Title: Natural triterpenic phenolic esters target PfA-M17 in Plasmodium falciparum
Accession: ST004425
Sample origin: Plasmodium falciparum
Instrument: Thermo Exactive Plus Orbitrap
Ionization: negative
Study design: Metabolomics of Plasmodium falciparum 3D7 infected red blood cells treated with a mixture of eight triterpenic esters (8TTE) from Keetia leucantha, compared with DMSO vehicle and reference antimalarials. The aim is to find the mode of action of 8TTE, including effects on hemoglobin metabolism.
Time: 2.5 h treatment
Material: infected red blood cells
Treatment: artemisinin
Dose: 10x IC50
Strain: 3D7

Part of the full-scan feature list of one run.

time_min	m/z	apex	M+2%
19.14	573.410	1.1e6	-
19.14	296.204	9.0e5	-
19.14	331.178	7.1e5	-
19.14	427.352	6.5e5	-
19.14	296.149	6.1e5	-
19.14	303.228	5.4e5	-
19.14	337.207	5.2e5	-
19.14	624.492	4.7e5	-
19.15	313.212	2.2e6	-
19.15	612.420	1.8e6	-
19.15	577.383	1.3e6	-
19.15	387.240	9.7e5	-
19.15	327.180	8.3e5	-
19.15	556.430	7.8e5	-
19.15	627.420	7.5e5	-
19.15	582.409	7.1e5	-
19.15	585.410	6.1e5	-
19.15	386.289	5.4e5	-
19.15	522.353	4.8e5	-
19.15	481.399	4.5e5	-
19.15	649.440	4.4e5	-
19.15	332.269	4.0e5	-
19.15	622.441	3.9e5	-
19.16	351.264	2.1e6	-
19.16	370.222	1.3e6	72
19.16	591.399	8.5e5	-
19.16	280.227	6.1e5	-
19.17	596.425	4.0e6	-
19.17	610.404	1.1e6	-
19.17	552.399	1.0e6	-
19.17	252.196	1.0e6	-
19.17	583.394	8.6e5	-
19.17	555.399	6.6e5	-
19.18	592.394	3.2e6	-
19.18	648.456	2.2e6	-
19.18	607.394	2.1e6	-
19.18	594.410	1.9e6	-
19.18	318.227	1.7e6	-
19.18	358.258	9.6e5	-
19.18	636.493	8.1e5	-
19.18	293.175	7.9e5	-
19.18	664.451	7.8e5	-
19.18	401.213	6.4e5	-
19.18	613.423	6.4e5	-
19.18	356.226	4.2e5	-
19.19	397.305	2.4e6	-
19.19	606.410	2.1e6	-
19.19	315.191	1.8e6	-
19.19	609.373	1.7e6	-
19.19	358.203	1.7e6	-
19.19	402.209	1.3e6	-
19.19	620.425	8.3e5	-
19.19	624.420	8.1e5	-
19.19	634.477	7.1e5	-
19.19	523.337	6.6e5	-
19.19	652.451	6.0e5	-
19.19	647.425	6.0e5	-
19.19	255.170	5.2e5	-
19.19	638.435	4.0e5	-
19.20	610.441	1.7e6	-
19.20	580.430	1.6e6	-
19.20	366.227	1.3e6	-
19.20	594.446	9.6e5	-
19.20	608.425	9.0e5	-
19.20	375.277	8.7e5	-
19.20	343.268	6.7e5	-
19.20	609.482	6.2e5	-
19.20	337.212	5.5e5	-
19.20	623.498	4.5e5	-
19.20	622.403	4.4e5	-
19.21	387.248	5.3e5	-
19.22	645.457	2.4e6	-
19.22	622.513	1.3e6	-
19.22	373.261	8.0e5	-
19.22	381.238	7.1e5	-
19.22	344.257	7.0e5	-
19.22	541.456	6.7e5	-
19.22	625.586	6.2e5	-
19.22	650.435	4.7e5	-
19.22	540.436	4.7e5	-
19.22	629.508	4.3e5	-
19.23	596.534	4.0e6	-
19.23	319.214	3.6e6	-
19.23	278.175	3.1e6	-
19.23	371.290	2.6e6	-
19.23	425.337	2.6e6	-
19.23	313.248	2.3e6	-
19.23	373.310	2.2e6	77
19.23	423.321	1.9e6	-
19.23	359.290	1.3e6	-
19.23	345.238	1.2e6	-
19.23	612.529	1.0e6	-
19.23	626.435	9.3e5	-
19.23	337.285	9.2e5	-
19.23	349.224	9.2e5	-
19.23	311.197	7.7e5	-
19.23	308.185	6.6e5	-
19.23	610.513	6.4e5	-
19.23	568.503	6.0e5	-
19.23	626.545	5.8e5	-
